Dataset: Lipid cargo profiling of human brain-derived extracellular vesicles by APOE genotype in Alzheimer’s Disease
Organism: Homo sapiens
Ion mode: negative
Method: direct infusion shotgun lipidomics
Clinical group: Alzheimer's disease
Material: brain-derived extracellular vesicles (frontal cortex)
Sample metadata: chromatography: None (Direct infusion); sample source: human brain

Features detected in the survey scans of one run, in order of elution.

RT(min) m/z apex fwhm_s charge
0.49 688.951 7.1e4 21 -
0.49 808.512 7.0e4 23 -
0.49 921.852 6.1e4 5 -
0.49 871.536 5.5e4 4 -
0.50 804.540 1.1e5 40 -
0.50 698.472 8.8e4 7 -
0.50 831.525 8.1e4 5 -
0.50 710.624 7.7e4 14 -
0.50 918.545 7.3e4 11 -
0.50 799.532 5.1e4 4 -
0.51 725.514 6.9e4 5 -
0.51 822.531 1.1e5 9 1
0.51 727.475 7.5e4 11 -
0.51 626.447 6.1e4 7 -
0.53 751.529 7.9e4 8 -
0.57 950.925 8.3e4 6 -
0.57 627.453 6.4e4 7 -
0.57 660.555 6.2e4 10 -
0.57 824.938 5.6e4 7 -
0.57 976.426 1.0e5 8 -
0.57 990.927 9.3e4 10 -
0.57 575.958 8.6e4 4 -
0.57 723.480 8.3e4 8 2
0.57 810.441 8.1e4 7 -
0.57 911.893 6.7e4 4 -
0.57 645.914 6.4e4 11 -
0.57 594.342 6.4e4 9 -
0.57 704.946 5.5e4 4 -
0.58 681.580 6.5e4 4 -
0.58 933.925 5.9e4 4 -
0.60 686.271 5.2e4 4 -
0.62 900.929 8.7e4 9 -
0.62 741.944 7.0e4 17 -
0.62 628.912 5.9e4 5 -
0.62 658.239 5.5e4 4 -
0.63 860.675 6.4e4 7 -
0.64 909.428 1.1e5 14 -
0.64 762.508 7.7e4 7 -
0.64 823.532 5.8e4 3 -
0.64 836.621 5.1e4 4 -
0.64 621.445 7.2e4 6 -
0.64 921.852 6.4e4 6 -
0.64 974.921 6.3e4 5 -
0.64 556.305 6.0e4 6 -
0.65 574.958 6.4e4 15 -
0.65 878.668 5.0e4 4 -
0.65 878.897 4.7e4 4 -
0.67 992.422 7.9e4 5 -
0.67 943.804 7.8e4 9 -
0.67 911.893 6.7e4 4 -
0.67 781.538 5.7e4 5 -
0.67 658.573 4.9e4 3 -
0.68 726.482 6.4e4 8 -
0.68 918.545 6.0e4 7 -
0.71 861.897 6.5e4 3 -
0.71 836.622 6.3e4 4 -
0.71 681.579 6.0e4 7 -
0.72 604.952 6.0e4 9 -
0.73 619.919 1.1e5 8 -
0.73 796.516 7.6e4 13 -
0.73 834.565 6.5e4 8 -
0.73 930.637 6.4e4 3 -
0.73 903.609 6.1e4 6 -
0.74 807.503 7.1e4 8 -
0.74 627.454 6.9e4 6 -
0.76 858.626 7.6e4 18 -
0.77 832.645 1.1e5 7 -
0.77 769.504 1.1e5 4 -
0.77 585.435 1.1e5 5 -
0.77 763.526 9.5e4 9 -
0.77 752.502 9.3e4 8 -
0.77 631.545 7.8e4 17 -
0.77 740.012 7.6e4 3 -
0.78 727.493 9.3e4 20 -
0.78 795.598 8.9e4 8 -
0.78 746.512 8.3e4 7 -
0.78 751.529 7.8e4 7 -
0.78 808.512 7.8e4 4 -
0.78 723.982 7.6e4 11 -
0.78 710.623 7.0e4 7 -
0.78 672.882 6.6e4 5 -
0.78 641.351 6.1e4 4 -
0.78 901.547 1.3e5 7 -
0.78 819.519 1.2e5 6 -
0.78 644.503 8.4e4 8 -
0.78 658.239 7.6e4 6 -
0.78 781.538 6.8e4 4 -
0.79 736.507 1.2e5 7 -
0.80 787.570 6.3e4 6 -
0.80 819.493 5.5e4 4 -
0.81 738.504 1.5e5 8 -
0.81 767.939 1.4e5 5 -
0.81 691.946 1.3e5 5 -
0.81 700.941 1.3e5 9 -
0.81 627.454 1.3e5 4 -
0.81 825.549 1.2e5 7 -
0.81 859.535 1.2e5 14 -
0.81 602.519 1.2e5 8 -
0.81 778.517 1.2e5 7 -
0.81 650.944 1.1e5 7 -
